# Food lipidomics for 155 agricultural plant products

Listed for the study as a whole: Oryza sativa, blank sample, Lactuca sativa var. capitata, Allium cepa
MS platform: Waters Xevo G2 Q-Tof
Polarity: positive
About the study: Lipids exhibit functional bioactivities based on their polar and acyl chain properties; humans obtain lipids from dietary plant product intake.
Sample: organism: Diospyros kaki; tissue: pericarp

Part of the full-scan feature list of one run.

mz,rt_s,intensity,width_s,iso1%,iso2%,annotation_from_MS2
428.381,229,1.9e3,6,-,-,
703.514,229,1.2e3,13,-,-,
427.378,230,3.7e3,12,-,-,
742.533,230,2.2e3,11,-,-,
573.483,230,1.8e3,11,42,-,
743.516,230,1.3e3,13,-,-,
932.622,232,5.1e4,8,56,19,
429.371,232,2.6e4,8,-,-,C29H49O2+
730.530,232,7.1e3,9,40,-,
768.553,234,3.1e4,8,-,-,
716.561,234,1.6e4,6,-,-,C40H77NO9 [M+H]+
728.516,234,4.3e3,7,-,-,
770.559,234,4.2e3,7,-,-,
577.514,234,4.1e3,5,-,-,
854.570,234,3.7e3,9,-,-,
599.500,234,1.9e3,5,-,-,
958.637,236,7.9e4,7,57,20,
445.369,236,1.6e3,7,-,-,
908.622,237,1.8e4,10,-,-,
814.607,237,1.6e3,16,-,-,
551.496,237,1.4e3,5,-,-,
756.547,239,2.2e5,9,50,-,PC 34:3; C42H78NO8P [M+H]+
714.501,239,6.3e4,7,43,-,PE 34:3; C39H72NO8P [M+H]+
794.573,239,1.3e4,7,55,12,
759.558,239,4.9e3,9,-,-,
1470.045,239,4.0e3,5,-,-,
814.598,239,2.8e3,11,-,-,
1472.049,239,1.4e3,9,-,-,
717.512,239,1.3e3,11,-,-,
934.641,240,3.5e4,6,53,18,
841.620,240,1.1e3,16,-,-,
782.564,243,2.1e5,9,51,14,
740.518,243,5.4e4,6,-,-,PE 36:4; C41H74NO8P [M+H]+
742.521,243,5.9e3,11,-,-,
939.601,243,3.5e3,9,-,-,
947.651,243,1.3e3,6,-,-,
744.545,245,1.6e3,11,71,-,
571.446,245,1.4e3,8,-,-,
732.550,247,8.5e4,9,48,12,
690.503,247,1.8e4,7,39,-,
960.659,248,5.8e3,11,-,-,
754.544,248,1.1e3,13,-,-,
770.570,250,1.7e4,7,54,-,
591.496,250,2.3e3,7,-,-,
758.565,251,1.1e5,11,46,12,PC 34:2; C42H80NO8P [M+H]+
716.520,251,2.4e4,8,46,7,PE 34:2; C39H74NO8P [M+H]+
796.589,253,1.5e5,8,51,16,
618.516,253,1.1e4,10,-,-,
599.501,253,4.5e3,11,-,-,
779.559,253,1.8e3,15,-,-,
743.538,256,9.9e3,10,-,-,
787.582,256,1.5e3,11,-,-,
784.580,258,6.3e4,9,50,13,
936.657,258,2.4e4,5,-,-,
706.532,258,1.6e3,8,-,-,
630.506,259,9.7e3,7,-,-,
746.570,259,5.0e3,7,-,-,
814.556,259,2.2e3,9,39,-,
430.377,261,5.6e4,5,39,-,
772.587,261,5.1e4,7,48,-,
429.370,261,4.6e4,5,-,-,
962.672,261,2.8e4,9,-,-,
777.544,261,3.1e3,7,56,-,
339.287,261,2.2e3,11,-,-,
967.625,263,2.5e3,8,-,-,
788.625,263,2.0e3,6,-,-,
536.169,265,1.1e3,6,-,-,
803.566,267,1.3e3,6,-,-,
798.602,268,7.2e3,6,44,11,
720.544,268,1.4e3,6,-,-,
718.538,269,1.1e4,8,-,-,PE 34:1; C39H76NO8P [M+H]+
760.585,270,5.8e4,10,47,13,PC 34:1; C42H82NO8P [M+H]+
744.556,272,1.4e4,5,42,7,
786.601,273,6.6e4,9,47,14,PC 36:2; C44H84NO8P [M+H]+
632.526,274,4.6e3,5,56,-,
824.626,275,1.2e3,6,-,-,
537.534,281,1.2e4,5,37,-,
595.588,281,1.2e3,5,-,-,
774.607,282,1.4e3,5,-,-,
842.661,282,1.1e3,4,-,-,
805.581,283,3.6e3,6,36,13,
800.625,284,6.3e3,4,51,16,
490.423,285,8.1e3,4,36,-,
532.466,285,1.1e3,4,-,-,
473.397,286,1.1e4,4,30,-,
650.564,287,4.7e3,7,52,-,
842.587,287,1.8e3,10,-,-,
608.522,287,5.6e4,4,39,9,
591.495,287,8.8e3,4,35,7,
613.477,287,5.0e3,5,46,7,
622.541,287,3.2e3,5,45,-,
335.258,287,2.1e3,6,-,-,
313.271,287,2.0e3,5,20,-,
770.564,287,1.9e3,6,46,-,
629.453,287,1.7e3,6,-,-,
678.567,287,1.1e3,6,58,-,
649.550,288,1.7e3,6,-,-,
574.491,288,1.2e3,7,-,-,
637.553,288,1.1e3,9,-,-,
816.655,289,1.8e4,5,53,12,C46H89NO10 [M+H]+
650.571,289,5.2e3,7,47,8,
654.603,289,2.9e3,5,38,-,
573.489,289,1.9e3,7,-,-,
838.636,290,2.6e3,7,57,-,
649.564,290,1.3e3,9,-,-,
704.565,291,1.1e3,5,-,-,
634.539,292,3.6e4,5,39,13,
617.517,292,4.5e3,7,40,14,
676.584,292,4.2e3,4,41,-,
662.569,292,2.5e3,3,-,-,
648.550,292,2.0e3,5,-,-,
599.503,292,1.1e3,9,-,-,
639.495,292,3.4e3,4,37,-,
675.566,292,1.4e3,4,-,-,
617.512,293,3.5e3,5,52,-,
784.596,293,1.2e3,4,-,-,
1194.818,294,1.4e3,3,78,-,
610.186,295,1.9e3,5,45,40,
756.544,295,1.3e3,5,-,-,
812.616,295,1.2e3,4,-,-,
611.171,295,1.2e3,2,-,-,
589.480,296,2.4e3,4,-,-,
391.276,296,1.6e3,5,-,-,
567.499,296,1.4e3,4,-,-,
612.556,296,1.2e3,3,42,-,
584.524,296,1.1e4,4,37,8,C35H70NO5+
626.571,296,1.9e3,4,-,-,
549.485,297,2.1e3,5,26,-,
313.274,297,1.9e3,4,-,-,
598.543,297,1.2e3,4,-,-,
756.552,298,1.2e3,3,-,-,
311.261,298,1.5e3,3,-,-,
391.285,298,1.2e3,4,-,-,
761.593,298,1.2e3,2,-,-,
789.614,298,1.1e3,4,-,-,
339.288,300,1.3e3,4,-,-,
624.557,300,1.2e3,3,-,-,
784.582,300,2.2e3,6,-,-,
758.567,300,1.3e3,12,-,-,
622.537,301,2.2e3,4,37,-,
756.553,301,1.1e3,4,55,88,
852.652,301,2.2e3,7,55,-,
638.573,301,1.1e3,5,-,-,
831.671,301,4.6e3,4,31,-,
852.666,301,1.4e3,8,83,-,
430.369,301,1.2e3,4,-,-,
852.636,301,1.1e3,5,-,-,
830.668,302,1.1e4,4,51,13,
750.516,302,1.6e3,6,66,-,
668.620,302,1.3e3,6,-,-,
722.517,303,6.6e3,5,46,-,
750.526,303,1.8e3,6,59,-,
663.451,304,4.1e4,5,45,12,Tris(2;4-di-tert-butylphenyl)phosphate; C42H63O4P [M+H]+
610.539,304,1.3e4,8,38,12,C37H72NO5+
680.479,304,9.6e3,5,44,-,
721.505,304,7.8e3,5,-,-,
708.511,304,2.5e3,6,42,14,
313.272,304,1.9e3,5,-,-,
652.585,304,1.8e3,8,-,-,
694.496,304,1.4e3,5,-,-,
575.502,304,1.3e3,7,48,-,
1342.935,304,1.2e3,4,-,-,
615.494,305,2.0e3,5,42,-,
636.554,308,1.3e4,5,35,11,DG 36:3; C39H70O5 [M+NH4]+
623.619,308,1.7e3,3,-,-,
565.565,309,9.8e3,4,40,-,
641.513,310,1.6e3,5,34,-,
760.587,311,1.3e3,4,68,-,
570.439,311,2.1e3,2,-,-,
654.602,312,1.2e3,4,-,-,
786.594,312,1.7e3,2,-,-,
760.583,313,1.2e3,6,-,-,
786.602,314,1.5e3,8,-,-,
798.598,316,2.9e3,5,47,-,
655.563,316,2.1e3,6,-,-,
847.688,316,1.3e3,5,-,-,
844.685,316,2.3e4,5,53,17,C48H93NO10 [M+H]+
866.670,316,3.3e3,6,-,-,
682.632,316,2.7e3,4,51,-,
553.436,318,3.7e3,17,-,-,
867.668,318,2.3e3,6,-,-,
552.432,320,7.1e3,16,-,-,
640.585,321,1.1e3,2,-,-,
684.203,322,2.2e3,4,56,53,
612.555,323,2.1e4,5,39,8,DG 34:1; C37H70O5 [M+NH4]+
617.512,323,3.1e3,3,-,-,
654.602,323,2.3e3,5,-,-,
595.528,324,2.5e3,5,41,13,
313.272,324,2.4e3,5,-,-,
577.520,324,2.3e3,6,47,-,
339.287,325,2.5e3,8,25,-,
665.550,326,1.2e3,6,65,-,
638.573,327,1.6e4,5,37,13,DG 36:2; C39H72O5 [M+NH4]+
339.291,327,2.7e3,3,-,-,
535.429,327,1.6e3,12,-,-,
668.614,327,1.2e3,3,-,-,
639.571,327,6.0e3,5,35,9,
621.543,327,1.1e3,5,53,-,
680.616,328,1.7e3,6,-,-,
643.530,328,1.7e3,4,61,-,
